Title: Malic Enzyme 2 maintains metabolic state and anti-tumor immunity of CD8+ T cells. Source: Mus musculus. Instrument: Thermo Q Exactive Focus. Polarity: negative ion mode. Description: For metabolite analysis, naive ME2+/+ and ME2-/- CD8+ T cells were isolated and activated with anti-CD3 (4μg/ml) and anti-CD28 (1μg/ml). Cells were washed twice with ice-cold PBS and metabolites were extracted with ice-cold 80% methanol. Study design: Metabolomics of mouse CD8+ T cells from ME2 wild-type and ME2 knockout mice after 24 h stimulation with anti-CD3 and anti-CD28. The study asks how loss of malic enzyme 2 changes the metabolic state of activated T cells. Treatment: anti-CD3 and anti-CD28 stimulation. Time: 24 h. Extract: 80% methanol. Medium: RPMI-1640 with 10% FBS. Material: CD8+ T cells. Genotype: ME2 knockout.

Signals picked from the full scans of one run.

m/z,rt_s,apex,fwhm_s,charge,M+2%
517.325,451,4.7e5,86,-,-
305.977,451,4.7e5,204,-,-
445.323,451,4.4e5,27,-,-
445.988,451,3.8e5,80,-,-
122.976,451,3.6e5,80,-,-
659.333,451,2.9e5,22,-,-
514.662,451,2.8e5,44,-,-
849.761,451,2.3e5,22,2,-
891.757,451,2.3e5,47,-,-
598.494,451,2.1e5,117,-,-
498.659,451,1.4e5,26,-,-
437.487,452,4.6e5,191,-,-
606.995,452,3.8e5,55,-,-
905.261,452,2.3e5,53,1,-
763.343,452,2.1e5,47,-,-
331.961,452,2.0e5,152,-,-
863.012,452,1.8e5,21,-,-
927.678,452,1.3e5,16,-,-
106.923,453,6.1e5,203,-,-
411.984,453,5.0e5,174,-,-
444.657,453,3.9e5,66,-,-
749.669,453,2.2e5,135,-,-
608.327,453,1.8e5,110,-,-
136.863,453,1.8e5,95,-,-
866.007,453,1.6e5,5,-,-
200.174,453,1.3e5,90,-,-
464.987,454,8.5e5,208,-,-
460.993,454,7.3e5,201,-,-
382.487,454,6.1e5,185,-,-
606.330,454,3.9e5,79,-,-
785.325,454,1.4e5,9,-,-
639.002,454,1.3e5,9,-,-
767.337,455,4.9e5,174,-,-
250.055,455,4.0e5,113,-,-
675.669,455,2.7e5,34,-,-
903.763,455,2.0e5,22,-,-
433.493,455,1.6e5,85,-,-
496.995,456,4.9e5,161,-,-
695.653,456,1.9e5,26,-,-
878.006,456,1.7e5,53,2,-
838.342,456,1.5e5,29,-,-
703.502,456,1.5e5,15,-,-
764.674,456,4.3e5,162,-,-
91.967,456,3.6e5,205,-,-
801.341,456,3.5e5,90,-,-
840.505,456,2.9e5,15,-,-
875.264,456,1.9e5,23,-,-
106.041,457,1.7e6,4,-,-
83.025,457,9.5e5,10,-,-
488.494,457,5.4e5,215,-,-
737.539,457,3.8e5,7,1,46
802.673,457,3.8e5,36,-,-
768.668,457,3.8e5,29,-,-
735.523,457,3.4e5,7,1,-
465.986,457,3.2e5,165,-,-
729.339,457,3.1e5,38,-,-
544.493,457,2.6e5,181,-,-
500.644,457,2.1e5,41,-,-
326.488,457,1.8e5,103,-,-
928.344,457,1.5e5,9,-,-
567.999,457,1.4e5,40,-,-
699.329,457,1.4e5,21,-,-
838.326,457,1.3e5,8,-,-
499.657,458,8.6e5,167,-,-
517.991,458,7.5e5,174,-,-
132.868,458,5.8e5,100,-,-
435.490,458,4.9e5,187,-,-
604.333,458,2.7e5,20,-,-
252.974,458,2.4e5,211,-,-
482.655,458,2.2e5,98,-,-
870.015,458,1.5e5,29,-,-
696.000,459,9.3e5,181,-,-
500.323,459,5.9e5,175,-,-
108.920,459,5.8e5,206,-,-
492.488,459,3.5e5,181,-,-
892.752,459,2.2e5,24,-,-
905.760,459,1.3e5,19,-,-
730.670,460,4.2e5,21,-,-
800.675,460,3.1e5,78,-,-
623.332,460,2.3e5,44,-,-
733.999,460,1.4e5,13,-,-
447.985,460,1.4e5,12,-,-
623.997,461,3.4e5,159,-,-
696.319,461,2.0e5,47,-,-
661.330,461,1.6e5,40,-,-
894.007,461,1.5e5,9,-,-
409.987,462,1.0e6,203,-,-
123.949,462,7.4e5,217,-,-
513.997,462,3.2e5,182,-,-
836.676,463,8.2e5,176,-,-
489.492,463,7.3e5,210,-,-
358.463,463,2.4e5,146,-,-
411.318,463,2.4e5,41,-,-
541.497,463,2.2e5,45,-,-
275.481,463,2.0e5,94,-,-
818.343,463,1.8e5,19,-,-
836.344,463,1.6e5,5,-,-
461.659,463,1.4e5,11,-,-
134.865,464,3.6e5,84,-,-
571.993,464,1.6e5,38,-,-
